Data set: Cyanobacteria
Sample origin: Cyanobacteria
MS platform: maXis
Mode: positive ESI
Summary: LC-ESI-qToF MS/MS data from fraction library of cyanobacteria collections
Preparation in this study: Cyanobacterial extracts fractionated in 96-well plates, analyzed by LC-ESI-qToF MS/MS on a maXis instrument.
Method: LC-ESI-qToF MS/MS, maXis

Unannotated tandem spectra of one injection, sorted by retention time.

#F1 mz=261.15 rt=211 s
mz,intensity
107.96,8
119.05,6
149.09,6
150.06,9
152.95,7
156.04,7
162.97,10
162.99,6
164.96,7
174.98,9
175.10,6
178.94,13
179.95,7
180.94,8
180.99,6
181.97,7
184.03,8
184.94,6
190.52,6
190.56,7
194.94,6
196.96,6
198.95,7
207.01,6
210.13,7
214.96,6
218.95,6
223.14,8
225.10,6
231.97,7
237.06,6
242.98,6
253.07,8
258.88,6
259.12,6
261.13,100

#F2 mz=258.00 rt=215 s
mz,intensity
90.48,7
101.95,8
115.84,7
117.51,7
118.93,7
134.96,27
146.02,7
177.12,7
177.95,7
178.95,100
179.00,7
179.12,7
179.96,22
180.94,11
181.95,8
189.16,7
192.18,7
196.95,35
197.97,13
198.95,12
207.03,7
207.18,7
212.97,8
214.94,9
216.98,7
217.07,8
219.10,11
220.84,8
221.97,8
229.12,7
237.96,7
241.08,7
247.17,8
255.01,16
256.17,9
258.28,37

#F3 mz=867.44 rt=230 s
mz,intensity
190.65,4
200.11,4
217.31,4
295.09,5
296.70,6
422.47,7
437.18,5
439.23,5
453.17,100
453.28,4
454.17,39
455.17,16
456.17,6
457.11,4
480.80,4
589.78,4
603.72,4
671.12,4
730.83,5
748.85,4
750.79,4
867.04,4

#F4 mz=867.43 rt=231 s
mz,intensity
172.67,3
281.72,5
301.37,3
308.45,3
390.79,4
409.54,4
413.24,4
437.19,6
438.20,4
452.94,3
453.17,100
454.17,37
455.16,19
456.17,8
457.73,3
458.39,4
517.91,5
565.16,4
570.08,5
711.26,3
752.02,5
758.71,3
760.97,4
797.28,3
819.92,4

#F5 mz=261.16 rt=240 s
mz,intensity
81.49,8
100.81,8
125.50,8
128.07,9
135.91,8
136.97,9
137.89,7
146.01,9
151.45,8
153.95,7
160.13,7
162.97,13
178.95,8
179.96,8
180.94,8
181.96,7
185.03,10
189.05,8
198.95,10
199.09,9
199.59,10
203.00,10
204.08,12
205.08,54
208.43,9
219.10,8
219.94,9
221.93,7
223.09,8
236.69,7
240.99,7
245.49,9
259.12,10
261.07,7
261.13,100
261.25,7

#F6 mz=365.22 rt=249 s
mz,intensity
65.31,6
133.98,7
151.08,6
164.97,5
209.93,6
216.92,6
227.18,5
231.40,7
238.07,5
258.44,7
275.11,7
280.92,5
282.88,5
286.15,5
287.33,6
289.04,6
290.08,7
295.91,9
298.88,5
302.91,5
308.99,6
316.90,7
317.57,7
321.89,6
327.19,6
329.40,5
338.15,6
360.69,7
362.92,5
363.16,6
363.21,5
363.24,5
363.28,7
365.14,10
365.19,100
365.37,7

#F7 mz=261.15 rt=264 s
mz,intensity
45.27,6
101.95,7
113.03,7
120.38,6
121.67,6
127.07,7
134.98,6
136.08,7
139.63,7
150.18,9
162.97,15
168.94,8
172.09,7
177.96,6
182.94,7
183.02,7
184.67,6
185.67,8
187.07,8
190.99,7
196.92,8
211.07,6
218.01,7
219.94,8
220.99,8
235.97,7
247.51,8
259.07,8
259.14,14
259.17,13
259.29,13
259.45,8
261.07,9
261.13,100
261.18,14
261.25,6

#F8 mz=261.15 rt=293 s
mz,intensity
107.32,7
135.05,6
142.09,6
142.98,9
160.93,5
162.97,13
168.95,6
175.03,5
176.95,6
182.90,5
184.02,5
184.87,5
189.55,7
201.01,5
201.07,6
205.54,7
207.17,5
217.02,7
217.11,6
219.10,7
219.93,5
220.93,7
229.20,5
229.57,7
237.94,6
241.03,6
258.98,5
259.07,6
259.12,10
259.17,5
259.29,6
261.13,100

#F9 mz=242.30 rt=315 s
mz,intensity
50.32,6
66.59,9
107.96,6
109.82,5
115.98,7
122.25,6
128.95,5
133.06,6
140.15,6
145.65,5
155.19,7
160.99,6
161.85,5
162.97,79
163.98,5
166.99,5
169.13,5
176.06,6
178.98,6
180.98,16
181.99,7
183.10,5
184.09,6
189.13,6
192.91,6
195.18,6
200.01,5
200.64,6
203.03,6
209.72,5
212.55,7
214.92,6
215.62,5
240.16,8
241.99,6
242.28,100

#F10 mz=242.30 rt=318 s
mz,intensity
59.48,1
75.90,1
89.97,1
95.93,1
141.94,1
155.04,1
156.00,1
158.93,1
158.97,1
162.97,13
163.98,1
169.02,1
172.99,1
176.96,1
180.98,4
183.00,1
185.31,1
188.12,1
194.17,1
195.14,1
198.99,1
202.03,1
202.16,1
205.03,1
211.47,1
214.99,1
218.96,1
242.07,1
242.20,1
242.24,1
242.28,100
242.61,1

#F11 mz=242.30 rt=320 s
mz,intensity
46.05,1
55.24,1
140.14,1
146.22,1
149.13,1
162.97,10
163.98,1
164.97,1
173.92,1
174.21,1
175.13,1
179.04,1
180.83,1
180.98,2
181.99,1
182.97,1
187.14,1
197.11,1
199.00,1
200.10,1
201.18,1
205.15,1
209.04,1
210.08,1
215.12,1
219.11,1
223.13,1
224.08,1
224.75,1
226.26,1
230.59,1
240.15,1
242.10,1
242.24,1
242.28,100
242.32,1

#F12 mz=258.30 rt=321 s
mz,intensity
52.99,6
54.27,8
62.81,6
66.05,9
73.12,7
92.31,6
99.99,7
105.42,8
114.37,6
134.96,6
134.97,7
135.11,5
143.53,6
148.76,7
150.15,6
152.97,7
162.97,10
170.92,5
178.94,28
179.96,12
180.96,5
192.94,6
197.97,16
198.95,7
198.98,6
205.04,6
208.18,6
218.90,6
219.10,8
230.08,7
246.99,6
256.11,7
256.26,6
257.98,6
258.15,6
258.28,100

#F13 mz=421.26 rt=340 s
mz,intensity
133.06,8
146.98,8
186.90,7
187.03,6
201.09,7
220.93,12
225.12,7
232.93,6
238.12,6
269.23,9
272.93,6
273.28,8
288.92,11
288.98,8
293.10,7
296.91,7
307.04,8
321.14,6
326.36,10
339.10,9
340.87,7
341.26,14
342.25,8
342.90,8
344.96,8
350.89,8
351.40,8
357.09,10
364.15,9
364.92,8
368.90,7
376.13,7
380.27,7
401.33,7
421.08,7
421.23,100

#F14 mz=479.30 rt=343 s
mz,intensity
152.95,4
190.00,4
215.03,3
282.91,4
285.18,5
288.92,4
300.57,4
314.20,4
318.93,5
329.89,4
332.88,5
338.91,4
341.05,4
364.92,4
368.17,4
372.18,4
399.22,4
400.85,4
401.25,4
402.04,5
408.20,4
429.04,5
431.04,3
438.30,4
447.86,4
452.91,4
459.14,4
477.17,4
477.23,3
479.13,4
479.26,100

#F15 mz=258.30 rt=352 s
mz,intensity
49.66,3
81.98,4
101.95,4
120.69,4
134.96,4
162.01,4
162.97,4
169.99,3
179.82,4
179.96,6
180.96,4
181.09,4
181.16,3
181.96,4
187.98,3
188.06,5
189.16,4
195.17,4
196.96,3
197.03,4
197.95,3
197.97,4
197.99,3
198.03,3
198.91,3
201.18,4
208.12,3
211.06,3
215.99,7
228.99,5
229.13,4
234.81,4
256.27,6
256.30,12
258.28,100
258.36,3

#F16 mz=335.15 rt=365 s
mz,intensity
109.10,4
122.62,3
124.00,5
129.99,3
133.06,4
135.00,5
170.06,5
179.95,4
185.40,4
192.94,3
195.78,4
199.01,7
203.88,3
214.91,4
216.25,3
224.90,4
229.16,4
240.27,3
250.14,4
256.30,4
256.93,3
257.52,4
257.97,5
258.28,12
258.97,3
259.28,4
260.04,4
262.99,4
264.93,3
272.93,5
273.14,4
274.15,3
327.19,3
333.20,6
335.13,100
335.21,10

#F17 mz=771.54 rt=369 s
mz,intensity
185.07,7
189.08,6
216.92,7
226.95,7
229.79,5
242.92,7
259.15,5
288.16,10
382.14,6
426.84,6
461.88,6
524.80,5
599.47,7
602.81,6
634.88,6
685.39,6
689.44,7
691.13,5
696.87,5
708.22,5
729.27,5
767.51,4
769.51,4
771.49,100

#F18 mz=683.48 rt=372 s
mz,intensity
158.96,2
176.11,2
197.98,2
226.94,3
389.07,2
391.79,2
403.15,2
429.88,1
478.83,2
484.94,2
486.86,1
528.19,2
528.77,2
528.90,1
548.85,1
555.92,2
564.86,2
578.82,2
582.43,2
584.33,2
596.94,2
597.31,2
601.85,1
617.04,2
624.77,2
628.92,2
638.39,2
654.77,2
663.45,2
669.17,2
674.46,2
681.45,2
683.14,2
683.26,2
683.43,100
683.78,2

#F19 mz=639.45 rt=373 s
mz,intensity
135.96,4
158.96,4
202.09,4
297.11,4
301.15,2
332.17,4
334.82,4
358.86,5
364.25,3
388.13,4
396.84,4
443.29,4
521.47,5
544.79,5
553.29,3
578.12,4
581.32,3
608.09,4
611.72,4
625.79,4
639.40,100
639.54,3

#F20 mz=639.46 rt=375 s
mz,intensity
90.55,2
133.08,1
158.02,2
171.06,2
235.13,2
243.12,2
244.12,2
301.14,2
303.15,2
317.16,2
356.88,2
359.21,3
365.14,2
383.53,2
402.26,2
418.88,2
419.89,2
430.18,2
437.87,2
441.29,2
450.75,2
470.98,2
505.22,1
515.76,2
523.83,2
545.29,2
545.35,2
547.29,2
553.29,4
563.94,1
565.83,1
581.29,2
626.31,2
639.20,3
639.41,100
639.75,2

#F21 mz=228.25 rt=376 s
mz,intensity
60.55,8
107.09,8
128.95,12
144.99,6
152.94,5
158.96,6
161.16,8
161.95,6
176.99,8
180.95,6
189.02,6
214.02,6
223.03,6
228.23,100

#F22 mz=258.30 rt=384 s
mz,intensity
63.18,5
101.72,5
105.07,4
111.08,5
121.09,4
123.12,4
129.12,4
149.94,4
154.46,4
155.63,6
163.06,4
179.96,8
180.94,5
181.09,5
181.12,4
183.05,5
188.96,4
197.59,4
197.98,10
198.92,5
206.91,4
214.58,5
214.92,5
220.88,4
222.89,4
232.93,7
239.14,4
240.27,4
240.99,4
241.16,4
245.60,4
246.98,4
256.18,4
256.26,11
256.30,10
258.28,100

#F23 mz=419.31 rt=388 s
mz,intensity
135.83,2
154.67,1
193.94,1
204.31,2
220.94,2
234.07,2
234.93,2
253.03,1
254.45,2
258.92,1
279.92,2
282.90,2
285.11,1
294.10,1
295.43,2
296.97,1
299.02,1
301.02,2
305.10,1
320.31,2
330.85,1
341.87,2
343.14,1
343.97,1
350.89,1
370.93,2
372.80,1
376.72,2
384.20,2
384.79,2
387.76,2
416.21,2
419.13,1
419.18,15
419.28,100
419.62,2

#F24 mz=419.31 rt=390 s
mz,intensity
164.98,4
171.06,3
214.92,3
218.93,3
222.55,3
226.94,3
238.28,4
265.87,3
270.39,3
288.89,4
288.93,4
305.50,3
308.09,3
311.93,3
312.19,4
318.92,3
324.89,3
329.92,3
333.17,3
340.87,4
343.12,3
344.22,3
347.26,4
350.89,4
352.91,4
353.17,4
366.00,3
384.79,3
401.92,3
403.35,3
416.33,3
417.24,4
417.30,3
418.98,3
419.18,29
419.28,100

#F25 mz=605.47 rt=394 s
mz,intensity
136.97,11
226.95,8
320.82,7
331.94,7
334.23,8
357.16,7
374.87,8
384.81,8
419.17,9
420.91,8
439.14,8
443.25,9
474.76,9
526.30,7
559.49,8
572.25,9
587.34,7
603.55,6
605.42,100

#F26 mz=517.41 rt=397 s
mz,intensity
120.86,9
121.56,7
123.08,8
127.50,9
175.13,9
189.05,8
191.76,9
207.53,7
226.96,16
252.11,8
263.17,10
271.24,7
283.23,6
286.88,9
289.15,8
314.87,8
341.24,8
377.17,7
385.18,6
388.79,8
393.20,6
433.13,6
436.14,6
453.17,7
457.13,6
459.10,6
460.07,10
466.35,9
467.66,7
473.81,7
494.60,7
497.47,8
499.01,7
517.23,14
517.30,8
517.37,100

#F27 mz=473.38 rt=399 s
mz,intensity
127.15,6
158.98,6
199.63,10
209.11,6
226.95,8
232.92,7
256.96,6
267.05,6
272.94,6
276.15,6
292.89,8
309.45,7
327.94,8
329.19,7
329.24,6
332.89,6
338.93,7
345.24,9
360.86,8
360.89,15
364.95,7
371.17,7
373.23,8
378.99,6
387.16,7
391.15,9
399.84,6
403.94,10
416.22,8
436.30,6
460.70,7
470.29,8
471.24,15
471.29,12
473.26,6
473.34,100

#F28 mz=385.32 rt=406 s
mz,intensity
76.27,2
101.08,3
131.16,2
175.29,3
175.96,3
188.20,3
233.69,3
249.01,2
257.90,2
265.15,2
269.97,3
271.32,3
276.23,3
301.42,4
303.14,3
303.41,3
305.12,3
306.24,3
307.06,3
309.20,3
309.93,3
310.49,2
323.93,2
336.45,3
338.46,2
346.22,3
350.95,3
360.24,2
371.05,2
382.55,3
383.20,3
383.23,3
385.14,4
385.18,12
385.29,100
385.41,3

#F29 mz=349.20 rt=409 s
mz,intensity
73.94,6
120.98,6
123.60,6
134.95,5
135.08,5
136.97,6
145.01,7
159.08,7
177.91,5
178.95,7
185.13,6
192.91,6
196.60,6
212.28,5
230.89,10
235.13,6
265.10,5
270.31,16
271.08,7
271.31,11
272.29,10
275.00,5
279.60,6
304.26,5
310.94,5
311.13,4
317.93,7
329.72,6
331.24,6
331.31,8
347.13,6
347.17,6
347.22,6
349.18,100
349.23,6

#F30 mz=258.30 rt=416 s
mz,intensity
77.32,5
97.99,5
116.34,5
132.08,6
133.05,4
135.95,4
142.92,4
162.92,4
162.98,5
170.01,4
176.95,6
178.95,4
179.97,7
184.02,4
184.07,4
185.14,6
188.99,4
196.14,4
196.18,4
197.97,5
199.92,5
205.65,5
207.16,4
214.04,4
215.03,5
218.07,5
218.97,7
222.61,6
226.04,6
230.99,4
234.42,6
246.77,4
256.27,7
258.10,4
258.28,100
258.35,6

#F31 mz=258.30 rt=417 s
mz,intensity
95.09,7
111.11,7
128.15,9
130.09,9
135.06,8
144.00,7
149.05,8
155.59,8
161.22,9
162.97,6
163.08,6
166.11,7
173.03,8
175.10,8
178.94,7
179.97,13
197.97,6
201.19,7
202.89,6
207.04,8
207.18,7
215.20,7
219.07,6
220.22,8
222.16,7
228.37,6
236.70,7
236.94,9
240.21,8
240.27,6
243.17,9
255.74,9
256.12,6
256.30,8
258.12,6
258.28,100

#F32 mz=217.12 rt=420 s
mz,intensity
122.02,7
124.99,9
129.96,7
134.96,5
141.00,8
147.20,12
147.53,9
161.09,7
170.92,10
174.06,8
174.99,9
176.08,9
178.94,10
196.96,8
206.87,9
215.09,20
217.10,100

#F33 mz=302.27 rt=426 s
mz,intensity
123.12,7
125.14,5
133.98,7
139.92,5
148.94,6
156.99,6
162.97,6
208.95,5
213.16,8
226.98,8
239.55,7
240.99,7
244.90,6
259.97,5
260.11,6
260.85,7
276.05,5
282.26,5
285.05,5
285.83,8
287.16,6
297.07,6
300.26,5
300.29,10
300.33,6
300.36,8
302.18,7
302.25,100

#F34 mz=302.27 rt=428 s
mz,intensity
52.34,2
77.52,2
94.08,3
102.01,3
142.13,3
143.94,4
156.98,3
157.47,3
165.25,2
177.12,4
179.97,2
180.98,3
193.09,4
204.18,2
207.22,3
218.87,2
220.93,3
223.94,3
233.19,3
235.87,2
240.24,2
240.98,2
244.91,3
249.04,2
258.28,3
258.99,2
264.24,3
275.63,3
275.91,3
280.83,2
285.34,4
287.25,3
300.33,6
302.14,3
302.20,3
302.25,100

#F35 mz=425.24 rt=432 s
mz,intensity
92.25,8
137.13,6
158.96,7
177.10,8
203.61,6
214.92,7
220.93,14
226.61,7
226.95,6
262.38,7
265.14,7
288.92,10
293.73,7
297.02,6
307.27,6
313.21,6
322.00,7
344.90,8
345.93,6
348.90,7
350.24,6
356.91,7
361.17,8
362.26,6
365.19,12
370.86,10
387.12,6
389.97,6
394.10,6
395.09,7
395.66,7
396.10,7
423.26,6
425.21,100
425.34,8
425.41,8

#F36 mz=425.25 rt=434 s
mz,intensity
89.85,6
101.01,5
107.97,4
159.04,4
176.94,5
220.94,4
229.09,5
233.11,5
239.12,5
243.89,6
255.02,5
286.99,5
288.92,15
301.13,5
308.87,4
308.91,4
317.92,5
323.23,5
326.31,5
342.19,8
343.19,4
344.18,5
345.83,4
347.41,5
376.54,5
378.55,5
385.04,5
385.17,5
405.37,4
407.26,4
423.38,5
424.97,4
425.21,100
425.29,4
425.36,6
425.56,7

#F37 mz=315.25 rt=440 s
mz,intensity
74.45,6
94.11,5
100.04,5
110.36,6
124.12,7
129.05,5
135.06,6
168.95,5
169.21,7
187.06,7
202.09,6
227.11,6
235.13,6
249.12,6
250.91,7
250.97,4
259.87,5
264.92,6
266.97,6
278.28,4
288.91,5
313.17,11
313.21,20
313.31,7
315.11,9
315.23,100
315.35,5

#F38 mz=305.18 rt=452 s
mz,intensity
107.97,9
114.82,11
123.12,7
159.12,8
162.02,8
163.08,7
174.00,8
184.85,10
189.98,7
196.77,12
216.98,8
220.93,7
226.98,8
229.21,11
242.03,7
251.43,8
253.55,8
257.23,9
259.23,7
260.05,8
261.55,7
265.16,7
267.21,7
283.04,7
287.11,8
290.27,8
303.10,5
303.13,17
303.23,8
305.12,9
305.16,100
305.25,5
305.32,8

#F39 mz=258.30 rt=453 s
mz,intensity
60.67,7
109.10,8
120.99,6
133.10,6
133.98,6
138.97,6
145.34,6
170.56,8
174.11,6
176.95,6
179.96,5
182.96,5
185.13,7
187.14,7
195.18,9
197.08,7
198.19,6
200.98,6
201.16,7
207.94,8
217.02,7
224.09,8
224.21,6
225.26,10
227.08,8
228.15,9
238.33,6
255.24,7
256.14,6
256.26,33
256.49,6
258.16,9
258.19,8
258.28,100

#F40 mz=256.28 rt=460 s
mz,intensity
58.21,1
67.64,1
94.19,1
101.95,1
102.09,1
107.74,1
109.10,1
123.12,2
135.07,1
137.21,1
141.13,1
147.07,1
155.11,1
158.11,1
165.89,1
176.61,1
177.93,1
179.96,1
190.17,1
190.38,1
195.14,1
196.12,1
198.08,1
199.08,1
199.63,1
214.92,1
215.07,1
217.29,1
221.16,1
222.56,1
235.10,1
238.26,1
240.27,1
247.27,1
256.26,100
256.34,1
